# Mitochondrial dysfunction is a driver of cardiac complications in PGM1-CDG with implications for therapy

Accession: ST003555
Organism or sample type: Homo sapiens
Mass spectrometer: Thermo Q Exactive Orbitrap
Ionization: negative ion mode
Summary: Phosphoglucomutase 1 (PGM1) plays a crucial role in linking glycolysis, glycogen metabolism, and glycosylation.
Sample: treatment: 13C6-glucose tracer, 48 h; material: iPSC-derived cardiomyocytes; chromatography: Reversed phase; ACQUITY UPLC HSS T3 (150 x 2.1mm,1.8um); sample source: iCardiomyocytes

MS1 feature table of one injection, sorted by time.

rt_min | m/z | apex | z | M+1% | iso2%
0.77 | 116.929 | 7.3e6 | - | - | -
0.77 | 115.921 | 3.0e6 | - | - | -
0.77 | 322.187 | 4.8e5 | - | - | -
0.78 | 73.030 | 4.0e6 | 1 | 4 | -
0.78 | 88.049 | 5.7e5 | - | - | -
0.79 | 100.934 | 7.3e6 | - | - | -
0.79 | 233.867 | 6.9e6 | - | - | -
0.79 | 132.924 | 4.0e6 | - | - | -
0.79 | 99.926 | 3.4e6 | - | - | -
0.79 | 114.934 | 2.5e6 | - | - | -
0.79 | 131.945 | 1.9e6 | - | - | -
0.79 | 101.061 | 1.8e6 | - | - | -
0.79 | 216.854 | 1.8e6 | - | - | -
0.79 | 200.859 | 1.1e6 | - | - | -
0.79 | 230.870 | 8.0e5 | - | - | -
0.79 | 128.950 | 7.8e5 | - | - | -
0.79 | 234.868 | 7.0e5 | - | - | -
0.79 | 293.888 | 5.5e5 | - | - | -
0.79 | 206.844 | 4.5e5 | - | - | -
0.80 | 159.939 | 1.3e6 | - | - | -
0.80 | 174.934 | 1.1e6 | - | - | -
0.80 | 156.945 | 5.8e5 | - | - | -
0.83 | 72.009 | 7.1e5 | - | - | -
0.92 | 187.010 | 4.0e6 | 1 | 5 | 14
0.92 | 377.985 | 2.3e6 | - | - | -
0.92 | 376.987 | 1.9e6 | - | - | -
0.92 | 335.974 | 1.7e6 | - | - | -
0.92 | 236.992 | 8.9e5 | 1 | 12 | 13
0.92 | 291.989 | 8.0e5 | - | - | -
0.92 | 378.982 | 6.9e5 | - | - | -
0.92 | 363.969 | 6.4e5 | - | - | -
0.92 | 258.940 | 5.5e5 | 1 | 20 | 17
0.92 | 334.977 | 5.0e5 | - | - | -
0.92 | 321.959 | 4.7e5 | - | - | -
0.92 | 188.011 | 4.4e5 | - | - | -
0.93 | 202.027 | 4.1e6 | 1 | 17 | 7
0.93 | 343.037 | 1.4e6 | 1 | 24 | 27
0.93 | 155.002 | 1.3e6 | - | - | -
0.94 | 683.268 | 5.1e5 | 1 | 23 | -
0.95 | 317.976 | 9.0e6 | 1 | 8 | -
